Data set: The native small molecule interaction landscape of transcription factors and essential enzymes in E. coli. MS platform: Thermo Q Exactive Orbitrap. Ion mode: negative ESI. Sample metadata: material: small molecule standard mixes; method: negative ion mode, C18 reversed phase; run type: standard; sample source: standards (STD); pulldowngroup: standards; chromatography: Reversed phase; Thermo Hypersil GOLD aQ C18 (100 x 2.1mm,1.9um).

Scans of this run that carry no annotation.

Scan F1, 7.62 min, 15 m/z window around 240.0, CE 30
strong (>30%): 57.033 59.012 87.007 97.065 102.955 104.952 112.984 146.960
medium (5-30%): 174.955 239.068

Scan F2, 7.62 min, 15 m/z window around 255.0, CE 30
strong (>30%): 255.232
medium (5-30%): 112.984

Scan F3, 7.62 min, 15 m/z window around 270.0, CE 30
strong (>30%): 57.033 59.012 87.007 96.959 121.028 127.111 134.036 265.147 269.248
medium (5-30%): 269.212

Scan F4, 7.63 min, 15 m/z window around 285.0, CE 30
strong (>30%): 283.264
medium (5-30%): 281.247 284.267

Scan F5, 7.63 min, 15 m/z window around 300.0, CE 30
strong (>30%): 102.955 112.984 183.011 297.153 297.244
medium (5-30%): 57.033 87.007 92.926 108.020 297.281

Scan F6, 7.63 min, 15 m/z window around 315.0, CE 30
strong (>30%): 112.984 183.011 311.169 311.295
medium (5-30%): 57.033 87.007 99.044 184.016 312.171 312.299

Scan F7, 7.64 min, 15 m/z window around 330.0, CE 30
strong (>30%): 183.011 325.184 327.309
medium (5-30%): 68.994 87.007 166.992 255.232 325.308 326.187 328.312

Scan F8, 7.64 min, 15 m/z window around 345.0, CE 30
strong (>30%): 87.007 183.011 283.264 339.200
medium (5-30%): 57.033 59.012 97.064 113.059 339.291 340.203

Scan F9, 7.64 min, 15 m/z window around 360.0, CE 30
strong (>30%): 57.033 59.012 87.007 92.927 94.924 97.064 102.955 112.985 194.981 297.152

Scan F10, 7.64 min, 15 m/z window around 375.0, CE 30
strong (>30%): 57.033 87.007 97.064 102.955 112.984 146.960 174.955 210.072 311.169 373.183

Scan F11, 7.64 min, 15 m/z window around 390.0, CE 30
strong (>30%): 57.033 83.049 87.007 97.064 112.984 325.183
medium (5-30%): 59.012 73.028 81.033 255.233

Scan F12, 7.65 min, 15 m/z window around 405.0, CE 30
strong (>30%): 57.033 59.012 71.013 83.049 87.007 97.064 99.044 102.956 112.984 339.200

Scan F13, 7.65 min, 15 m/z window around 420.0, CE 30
strong (>30%): 57.033 87.007 97.065 102.955 112.984 283.264
medium (5-30%): 73.028 92.926 99.924 387.277

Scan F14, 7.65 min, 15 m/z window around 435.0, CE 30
strong (>30%): 57.033 87.007 102.956 112.984
medium (5-30%): 59.012 73.028 92.927 94.924 97.064 403.269

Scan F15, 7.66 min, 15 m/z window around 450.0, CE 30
strong (>30%): 87.007 112.984
medium (5-30%): 57.033 59.012 73.028 92.927 97.065 99.044 102.955 104.953

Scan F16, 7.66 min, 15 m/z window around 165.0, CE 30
strong (>30%): 68.994

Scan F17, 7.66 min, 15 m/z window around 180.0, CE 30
strong (>30%): 76.969 94.979 108.995 112.984 118.965 146.960 154.946 168.962 177.018
medium (5-30%): 133.028

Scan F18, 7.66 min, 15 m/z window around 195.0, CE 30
strong (>30%): 168.962
medium (5-30%): 61.987 87.007 108.995 115.919 129.055 154.946 155.107 169.962 182.978

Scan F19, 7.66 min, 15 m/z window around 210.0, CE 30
strong (>30%): 144.008 168.962 182.978 197.991
medium (5-30%): 57.033 59.012 151.003 178.910 183.977 204.029

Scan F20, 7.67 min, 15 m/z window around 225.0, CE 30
strong (>30%): 196.993
medium (5-30%): 57.033 87.007 92.927 97.064 130.983 152.967 166.983 167.143 211.133

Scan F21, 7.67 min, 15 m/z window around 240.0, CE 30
strong (>30%): 57.033 87.007 102.955
medium (5-30%): 59.012 97.065 104.952 112.984 146.960 174.955 239.068

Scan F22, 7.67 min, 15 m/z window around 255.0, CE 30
strong (>30%): 255.233
medium (5-30%): 112.984

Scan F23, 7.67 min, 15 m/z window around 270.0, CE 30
strong (>30%): 87.007 96.959 121.028 127.112 134.036 265.147 269.217 269.247
medium (5-30%): 57.033 59.012

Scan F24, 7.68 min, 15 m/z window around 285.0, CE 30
strong (>30%): 283.264
medium (5-30%): 281.248 284.267

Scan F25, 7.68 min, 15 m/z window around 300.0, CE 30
strong (>30%): 102.955 112.984 183.011 297.152 297.243
medium (5-30%): 87.007 92.927 96.959 108.020 297.279

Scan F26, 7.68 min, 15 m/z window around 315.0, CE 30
strong (>30%): 112.984 183.011 311.168 311.295
medium (5-30%): 57.033 87.007 99.044 184.016 312.173 312.298

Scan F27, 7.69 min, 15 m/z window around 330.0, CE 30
strong (>30%): 183.011 325.184 327.308
medium (5-30%): 57.033 68.994 87.007 166.992 325.310 326.187 328.312

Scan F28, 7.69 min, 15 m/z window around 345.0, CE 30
strong (>30%): 183.011 283.264 339.200
medium (5-30%): 57.033 59.012 87.007 97.065 102.955 184.016 340.201

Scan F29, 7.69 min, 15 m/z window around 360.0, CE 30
strong (>30%): 57.033 59.012 73.028 87.007 92.927 97.065 102.955 112.984 194.981 297.153

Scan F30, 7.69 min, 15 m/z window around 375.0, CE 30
strong (>30%): 57.033 87.007 97.065 102.955 104.953 112.984 146.960 174.956 210.071 311.168

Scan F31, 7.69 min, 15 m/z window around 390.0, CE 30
strong (>30%): 57.033 59.012 83.049 87.007 97.064 112.984 325.184
medium (5-30%): 73.028 81.033 255.233

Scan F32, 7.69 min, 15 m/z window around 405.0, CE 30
strong (>30%): 57.033 59.012 81.033 83.049 87.007 97.064 112.985 339.200
medium (5-30%): 99.044 377.050

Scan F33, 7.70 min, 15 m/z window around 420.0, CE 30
strong (>30%): 57.033 87.007 97.064 102.955 112.984 283.265
medium (5-30%): 59.012 83.049 387.273 389.256

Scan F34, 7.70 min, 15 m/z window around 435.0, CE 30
strong (>30%): 57.033 87.007 102.955 112.984
medium (5-30%): 59.012 61.987 92.926 94.924 97.065 104.952

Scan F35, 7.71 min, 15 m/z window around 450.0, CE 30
strong (>30%): 112.984
medium (5-30%): 57.033 59.012 87.007 92.926 97.064 99.044 102.956 236.004 238.001

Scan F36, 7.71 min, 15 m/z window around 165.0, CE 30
strong (>30%): 68.994

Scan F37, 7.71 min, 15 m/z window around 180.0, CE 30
strong (>30%): 76.969 94.979 108.995 112.984 118.965 146.960 154.946 168.962 177.018
medium (5-30%): 133.028

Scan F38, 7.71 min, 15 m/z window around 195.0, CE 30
strong (>30%): 168.962
medium (5-30%): 57.033 61.987 108.995 115.919 129.054 154.946 155.106 182.977 186.973

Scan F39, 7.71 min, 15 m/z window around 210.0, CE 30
strong (>30%): 144.008 168.962 182.978 197.991
medium (5-30%): 57.033 151.003 178.910 183.977 196.993 204.030

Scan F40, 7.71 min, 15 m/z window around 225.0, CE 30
strong (>30%): 196.993
medium (5-30%): 57.033 87.007 92.926 102.955 152.967 166.983 167.143 197.993 211.134

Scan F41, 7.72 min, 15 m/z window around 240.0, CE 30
strong (>30%): 57.033 59.013 87.007 102.955 104.952 112.984 146.960
medium (5-30%): 97.064 171.102 239.068

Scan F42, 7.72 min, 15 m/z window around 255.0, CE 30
strong (>30%): 255.233
medium (5-30%): 112.984

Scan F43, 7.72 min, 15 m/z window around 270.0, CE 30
strong (>30%): 57.033 59.012 87.007 92.927 96.959 121.028 127.112 134.036 265.147 269.247

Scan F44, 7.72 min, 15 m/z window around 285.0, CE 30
strong (>30%): 283.264
medium (5-30%): 284.267
weak (<5%): 281.248

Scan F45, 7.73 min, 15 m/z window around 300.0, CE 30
strong (>30%): 102.955 108.020 112.984 183.011 297.152 297.243
medium (5-30%): 57.033 87.007 92.926 297.280

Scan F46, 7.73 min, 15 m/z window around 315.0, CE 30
strong (>30%): 112.984 183.011 311.168 311.295
medium (5-30%): 57.033 87.007 97.064 99.044 312.172 312.298

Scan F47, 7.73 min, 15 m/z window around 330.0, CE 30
strong (>30%): 183.011 325.184 327.309
medium (5-30%): 57.033 68.994 87.007 166.993 325.310 326.188 328.313

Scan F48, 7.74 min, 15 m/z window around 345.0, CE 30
strong (>30%): 183.011 283.264 339.200
medium (5-30%): 57.033 59.012 87.007 97.064 339.290 339.329 340.203

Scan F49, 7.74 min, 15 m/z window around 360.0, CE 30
strong (>30%): 57.033 59.012 87.007 92.927 97.065 102.955 104.952 112.984 194.981 297.154

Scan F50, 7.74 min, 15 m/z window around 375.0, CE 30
strong (>30%): 57.033 59.012 87.007 97.065 102.955 112.984 146.960 210.070 311.168
medium (5-30%): 373.184

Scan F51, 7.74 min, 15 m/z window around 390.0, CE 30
strong (>30%): 57.033 83.049 87.007 112.984 325.185
medium (5-30%): 59.012 97.064 102.955 113.059 255.232

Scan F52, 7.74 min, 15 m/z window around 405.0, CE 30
strong (>30%): 57.033 59.012 83.049 87.007 97.065 99.044 102.955 112.984 113.059 339.201

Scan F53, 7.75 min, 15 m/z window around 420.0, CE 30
strong (>30%): 57.033 87.007 97.064 99.044 102.955 112.984 113.060 283.265
medium (5-30%): 83.049 387.276

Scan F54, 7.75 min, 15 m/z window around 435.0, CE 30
strong (>30%): 57.033 59.012 87.007 102.955 112.984
medium (5-30%): 92.926 97.065 99.044 104.952 113.059

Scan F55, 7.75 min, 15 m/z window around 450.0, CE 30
strong (>30%): 112.984
medium (5-30%): 57.033 59.012 73.028 83.049 87.007 97.064 102.956 174.955 236.004

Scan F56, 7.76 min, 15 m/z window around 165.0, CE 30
strong (>30%): 68.994

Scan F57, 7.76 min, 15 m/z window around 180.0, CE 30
strong (>30%): 76.969 94.979 108.995 112.984 118.965 146.960 154.946 168.962 177.018
medium (5-30%): 87.007

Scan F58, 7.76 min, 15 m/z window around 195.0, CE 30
strong (>30%): 168.962
medium (5-30%): 57.033 61.987 115.919 123.010 129.054 154.946 155.107 169.962 182.978

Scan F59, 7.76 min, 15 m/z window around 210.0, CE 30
strong (>30%): 144.008 168.962 182.978 197.991
medium (5-30%): 57.033 151.003 196.993 200.988 204.030 207.011

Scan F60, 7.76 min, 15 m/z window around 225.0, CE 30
strong (>30%): 196.993
medium (5-30%): 87.007 92.927 94.923 102.956 152.967 166.982 167.143 197.994 211.133
